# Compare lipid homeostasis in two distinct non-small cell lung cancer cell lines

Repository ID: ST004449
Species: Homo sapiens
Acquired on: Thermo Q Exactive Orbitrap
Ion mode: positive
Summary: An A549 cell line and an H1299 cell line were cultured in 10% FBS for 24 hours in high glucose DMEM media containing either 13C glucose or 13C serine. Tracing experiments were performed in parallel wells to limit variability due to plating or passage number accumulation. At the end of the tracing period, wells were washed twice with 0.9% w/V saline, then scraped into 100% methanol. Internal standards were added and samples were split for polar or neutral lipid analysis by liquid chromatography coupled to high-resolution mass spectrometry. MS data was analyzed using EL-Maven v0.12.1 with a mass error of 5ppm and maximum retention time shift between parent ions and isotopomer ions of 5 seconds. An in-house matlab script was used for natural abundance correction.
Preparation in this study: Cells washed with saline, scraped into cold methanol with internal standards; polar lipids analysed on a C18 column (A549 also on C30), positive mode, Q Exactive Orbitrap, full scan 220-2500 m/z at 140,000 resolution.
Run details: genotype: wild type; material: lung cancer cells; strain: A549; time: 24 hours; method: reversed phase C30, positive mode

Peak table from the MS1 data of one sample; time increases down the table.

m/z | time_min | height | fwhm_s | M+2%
672.6120 | 30.98 | 4.0e5 | 24 | -
326.2619 | 30.98 | 2.2e5 | 54 | -
498.4707 | 30.99 | 4.9e5 | 30 | -
1311.1889 | 30.99 | 3.0e5 | 51 | -
732.5463 | 30.99 | 2.7e5 | 75 | -
799.7385 | 30.99 | 2.0e5 | 12 | -
941.8556 | 31.00 | 3.5e5 | 22 | -
452.2430 | 31.00 | 2.2e5 | 8 | -
736.5422 | 31.00 | 1.9e5 | 15 | -
478.3162 | 31.02 | 8.6e5 | 487 | -
743.7208 | 31.02 | 2.0e5 | 14 | -
722.5275 | 31.06 | 3.1e5 | 3 | -
635.4894 | 31.06 | 2.4e5 | 9 | -
433.3304 | 31.06 | 2.1e5 | 14 | -
554.3478 | 31.06 | 2.0e5 | 9 | -
1007.8625 | 31.07 | 2.9e5 | 9 | -
723.7093 | 31.07 | 2.8e5 | 3 | -
645.6061 | 31.07 | 2.5e5 | 8 | -
1252.1421 | 31.07 | 2.4e5 | 14 | -
696.6480 | 31.07 | 2.3e5 | 14 | -
712.6425 | 31.07 | 2.2e5 | 59 | -
275.1639 | 31.09 | 2.4e5 | 47 | -
1269.1417 | 31.10 | 2.1e5 | 9 | -
705.6326 | 31.12 | 9.1e5 | 392 | -
648.6486 | 31.12 | 4.2e5 | 24 | -
664.5092 | 31.12 | 2.8e5 | 11 | -
679.6731 | 31.12 | 2.6e5 | 7 | -
677.6925 | 31.12 | 2.5e5 | 7 | -
673.5295 | 31.12 | 2.1e5 | 11 | -
786.7092 | 31.13 | 2.4e5 | 26 | -
651.6399 | 31.13 | 2.0e5 | 18 | -
1312.1919 | 31.13 | 2.0e5 | 9 | -
658.6234 | 31.15 | 7.9e5 | 145 | -
921.7001 | 31.15 | 5.0e5 | 29 | -
776.6850 | 31.15 | 2.8e5 | 20 | -
635.9903 | 31.15 | 2.6e5 | 22 | -
1020.7773 | 31.15 | 2.5e5 | 7 | -
802.7028 | 31.15 | 2.4e5 | 12 | -
609.5935 | 31.15 | 2.1e5 | 24 | -
555.2514 | 31.17 | 1.9e5 | 28 | -
987.8880 | 31.20 | 4.4e5 | 8 | -
731.5723 | 31.20 | 2.6e5 | 6 | -
309.1038 | 31.20 | 2.1e5 | 10 | -
1057.9679 | 31.22 | 2.2e5 | 57 | -
709.6127 | 31.22 | 2.2e5 | 20 | -
801.7267 | 31.23 | 2.8e5 | 32 | -
710.5164 | 31.24 | 2.2e5 | 61 | -
679.6357 | 31.27 | 1.3e6 | 450 | -
940.8512 | 31.27 | 7.6e5 | 87 | -
371.2045 | 31.27 | 6.9e5 | 461 | -
776.7158 | 31.27 | 5.4e5 | 46 | -
742.7166 | 31.27 | 5.0e5 | 14 | -
367.3760 | 31.27 | 4.8e5 | 11 | -
788.7227 | 31.27 | 3.5e5 | 36 | -
1041.9284 | 31.27 | 2.3e5 | 3 | -
784.7286 | 31.27 | 2.0e5 | 12 | -
674.5055 | 31.29 | 3.0e5 | 28 | -
798.7278 | 31.29 | 2.8e5 | 14 | -
498.2850 | 31.29 | 2.4e5 | 27 | -
606.9695 | 31.29 | 2.1e5 | 16 | -
457.2411 | 31.29 | 2.1e5 | 14 | -
239.1487 | 31.30 | 2.5e5 | 54 | -
739.7469 | 31.30 | 2.1e5 | 32 | -
695.6442 | 31.32 | 3.5e5 | 28 | -
444.2800 | 31.32 | 1.9e5 | 28 | -
478.3884 | 31.36 | 5.4e5 | 93 | -
593.5688 | 31.36 | 2.0e5 | 25 | -
905.6987 | 31.37 | 2.4e5 | 32 | -
283.1749 | 31.37 | 2.3e5 | 36 | -
1246.1641 | 31.39 | 2.3e5 | 23 | -
690.6413 | 31.39 | 2.0e5 | 34 | -
770.7161 | 31.40 | 2.2e5 | 8 | -
467.2622 | 31.43 | 2.2e5 | 38 | -
490.3848 | 31.44 | 3.2e5 | 10 | -
326.3133 | 31.44 | 2.3e5 | 8 | -
279.1590 | 31.46 | 2.7e5 | 8 | -
815.7356 | 31.46 | 2.2e5 | 42 | -
433.3306 | 31.46 | 2.2e5 | 15 | -
716.6371 | 31.46 | 2.1e5 | 39 | -
339.3449 | 31.47 | 6.6e5 | 232 | -
757.6967 | 31.47 | 2.5e5 | 40 | -
786.7090 | 31.47 | 2.1e5 | 16 | -
417.3767 | 31.49 | 2.5e5 | 33 | -
1015.9198 | 31.50 | 3.5e5 | 12 | -
743.7209 | 31.50 | 2.7e5 | 6 | -
830.7714 | 31.50 | 2.3e5 | 13 | -
251.1850 | 31.50 | 2.1e5 | 36 | -
422.3260 | 31.50 | 2.0e5 | 10 | -
461.2896 | 31.51 | 5.3e5 | 10 | -
798.7279 | 31.51 | 2.3e5 | 9 | -
718.6450 | 31.51 | 2.0e5 | 44 | -
609.5930 | 31.53 | 2.6e5 | 12 | -
1026.9553 | 31.54 | 2.5e5 | 9 | -
450.2845 | 31.54 | 2.4e5 | 42 | -
919.8812 | 31.54 | 2.2e5 | 5 | -
614.4467 | 31.54 | 2.0e5 | 7 | -
1007.8630 | 31.56 | 2.6e5 | 25 | -
763.7038 | 31.56 | 2.4e5 | 32 | -
331.2167 | 31.57 | 2.1e5 | 31 | -
730.5707 | 31.58 | 5.2e5 | 13 | -
1056.9647 | 31.58 | 4.2e5 | 17 | -
709.6128 | 31.60 | 2.5e5 | 31 | -
440.3577 | 31.60 | 2.0e5 | 11 | -
859.6847 | 31.61 | 3.5e5 | 20 | -
651.6407 | 31.61 | 2.2e5 | 58 | -
680.5790 | 31.61 | 2.2e5 | 8 | -
694.6899 | 31.63 | 7.2e5 | 114 | -
368.3886 | 31.63 | 3.5e5 | 38 | -
548.4266 | 31.63 | 3.4e5 | 10 | -
531.4077 | 31.63 | 3.4e5 | 12 | -
483.2716 | 31.63 | 2.8e5 | 58 | -
1000.8737 | 31.64 | 4.3e5 | 23 | -
722.5278 | 31.64 | 3.2e5 | 15 | -
788.7227 | 31.64 | 3.0e5 | 19 | -
723.7086 | 31.64 | 2.7e5 | 43 | -
897.6552 | 31.64 | 2.5e5 | 31 | -
694.4962 | 31.64 | 2.2e5 | 26 | -
1008.9647 | 31.64 | 2.0e5 | 7 | -
756.6980 | 31.65 | 3.9e5 | 80 | -
736.5428 | 31.65 | 2.5e5 | 28 | -
404.2443 | 31.65 | 2.3e5 | 8 | -
695.6437 | 31.67 | 3.9e5 | 14 | -
715.6330 | 31.67 | 2.2e5 | 13 | -
606.9702 | 31.68 | 2.4e5 | 12 | -
729.7088 | 31.68 | 2.4e5 | 7 | -
408.3104 | 31.68 | 2.0e5 | 5 | -
498.3999 | 31.74 | 3.1e5 | 26 | -
427.2091 | 31.74 | 2.8e5 | 39 | -
697.5887 | 31.74 | 2.6e5 | 12 | -
519.9072 | 31.74 | 2.2e5 | 3 | -
371.3153 | 31.80 | 1.2e6 | 475 | -
404.2355 | 31.80 | 5.4e5 | 32 | -
558.4211 | 31.80 | 4.7e5 | 6 | -
674.5917 | 31.80 | 3.0e5 | 5 | -
695.6937 | 31.80 | 2.3e5 | 20 | -
851.6198 | 31.80 | 2.1e5 | 4 | -
1014.9484 | 31.81 | 2.2e5 | 7 | -
338.1747 | 31.81 | 2.1e5 | 29 | -
492.4045 | 31.82 | 2.9e5 | 77 | -
577.9490 | 31.84 | 2.2e5 | 15 | -
551.2406 | 31.87 | 2.5e5 | 59 | -
763.7040 | 31.87 | 2.2e5 | 17 | -
355.2883 | 31.88 | 4.4e5 | 7 | -
897.6540 | 31.88 | 2.5e5 | 20 | -
772.6929 | 31.88 | 2.5e5 | 29 | -
433.3430 | 31.88 | 2.4e5 | 48 | -
1008.9620 | 31.88 | 2.3e5 | 6 | -
696.6484 | 31.88 | 2.1e5 | 10 | -
554.3485 | 31.88 | 2.0e5 | 9 | -
724.7300 | 31.90 | 2.4e5 | 21 | -
770.7165 | 31.90 | 2.3e5 | 25 | -
490.3847 | 31.91 | 2.1e5 | 21 | -
548.9283 | 31.94 | 2.0e5 | 15 | -
255.2429 | 31.98 | 1.3e6 | 679 | -
715.6333 | 31.98 | 2.7e5 | 14 | -
417.3766 | 31.98 | 2.7e5 | 24 | -
240.2513 | 31.99 | 3.6e5 | 11 | -
962.7356 | 31.99 | 3.1e5 | 31 | -
643.6044 | 31.99 | 2.8e5 | 88 | -
241.2272 | 31.99 | 2.6e5 | 6 | -
757.6973 | 31.99 | 2.6e5 | 62 | -
786.7090 | 31.99 | 2.3e5 | 14 | -
726.6892 | 32.01 | 9.4e5 | 24 | -
671.6091 | 32.01 | 8.1e5 | 99 | -
938.6993 | 32.01 | 2.5e5 | 6 | -
433.3305 | 32.01 | 2.1e5 | 18 | -
498.2851 | 32.01 | 2.0e5 | 24 | -
325.3099 | 32.02 | 8.4e5 | 355 | -
635.4896 | 32.02 | 4.2e5 | 10 | -
293.1745 | 32.02 | 3.5e5 | 40 | -
1026.9538 | 32.02 | 2.5e5 | 13 | -
679.6704 | 32.02 | 2.4e5 | 38 | -
424.2114 | 32.02 | 2.0e5 | 4 | -
781.6926 | 32.04 | 3.5e5 | 85 | -
1312.1919 | 32.04 | 2.7e5 | 89 | -
444.2800 | 32.04 | 2.4e5 | 30 | -
409.1984 | 32.04 | 2.1e5 | 12 | -
519.9074 | 32.04 | 2.0e5 | 4 | -
680.4811 | 32.06 | 4.0e5 | 33 | -
730.5720 | 32.08 | 4.7e5 | 21 | -
952.8889 | 32.08 | 3.7e5 | 31 | -
736.5427 | 32.08 | 2.4e5 | 9 | -
720.5113 | 32.08 | 2.2e5 | 17 | -
326.2621 | 32.08 | 2.2e5 | 39 | -
763.7041 | 32.08 | 2.1e5 | 12 | -
606.4680 | 32.09 | 3.5e5 | 24 | -
539.3119 | 32.09 | 2.5e5 | 10 | -
791.7347 | 32.09 | 2.3e5 | 10 | -
1044.9557 | 32.11 | 2.6e5 | 55 | -
327.0780 | 32.11 | 2.1e5 | 8 | -
801.7268 | 32.12 | 3.2e5 | 10 | -
490.3847 | 32.12 | 2.5e5 | 26 | -
776.6847 | 32.12 | 2.4e5 | 27 | -
1311.1888 | 32.12 | 2.3e5 | 20 | -
251.0621 | 32.12 | 2.1e5 | 14 | -
367.2687 | 32.12 | 2.1e5 | 33 | -
609.5932 | 32.12 | 2.0e5 | 28 | -
738.7449 | 32.14 | 4.5e5 | 30 | -
764.6780 | 32.14 | 2.4e5 | 43 | -
635.9905 | 32.14 | 2.3e5 | 13 | -
